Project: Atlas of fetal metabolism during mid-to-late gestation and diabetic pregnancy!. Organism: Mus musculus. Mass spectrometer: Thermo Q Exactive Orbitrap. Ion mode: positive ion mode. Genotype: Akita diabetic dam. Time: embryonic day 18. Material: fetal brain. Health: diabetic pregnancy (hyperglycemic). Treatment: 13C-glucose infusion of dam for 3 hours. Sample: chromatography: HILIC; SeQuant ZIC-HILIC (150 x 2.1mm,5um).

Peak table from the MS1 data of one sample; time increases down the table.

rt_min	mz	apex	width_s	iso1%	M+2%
0.24	208.0006	4.0e3	24	-	-
0.30	212.1222	2.3e4	17	-	-
0.35	371.0274	4.7e3	61	-	-
0.35	120.9719	4.4e3	34	-	-
0.35	195.1372	4.4e3	17	-	-
0.35	208.1617	3.9e3	27	-	-
0.41	292.0339	5.5e3	51	-	-
0.41	209.1526	4.9e3	61	-	-
0.41	200.1717	4.1e3	24	-	-
0.47	171.1196	8.6e3	27	-	-
0.47	285.1794	4.6e3	65	-	-
0.52	219.1945	4.7e3	41	-	-
0.64	143.0696	4.6e3	20	-	-
0.69	226.1582	5.1e3	38	-	-
0.81	212.0581	5.3e4	14	-	-
0.81	241.1435	5.5e3	44	-	-
0.81	421.1711	5.5e3	47	-	-
0.81	222.1113	4.0e3	13	-	-
0.86	231.1579	5.5e3	47	-	-
0.86	139.0748	4.3e3	27	-	-
0.92	171.1197	8.4e3	31	-	-
0.92	177.0850	4.8e3	34	-	-
0.98	234.1160	5.6e3	61	-	-
0.98	225.1948	5.2e3	31	-	-
0.98	408.3660	4.7e3	27	-	-
0.98	97.9913	4.6e3	30	-	-
0.98	299.1589	4.5e3	31	-	-
1.03	140.0700	5.4e3	41	-	-
1.03	104.0669	4.3e3	41	-	-
1.09	212.1244	4.8e4	17	-	-
1.09	112.0504	4.9e3	44	-	-
1.20	212.1082	2.1e4	20	-	-
1.20	138.0544	4.3e3	27	-	-
1.37	212.0615	7.4e4	81	-	-
1.42	886.5496	1.8e5	12	-	-
1.46	89.6177	2.0e5	14	-	-
1.46	774.5387	1.7e5	14	-	-
1.46	89.8416	1.5e5	11	-	-
1.51	724.5237	2.0e5	11	-	-
1.51	526.4298	1.9e5	14	-	-
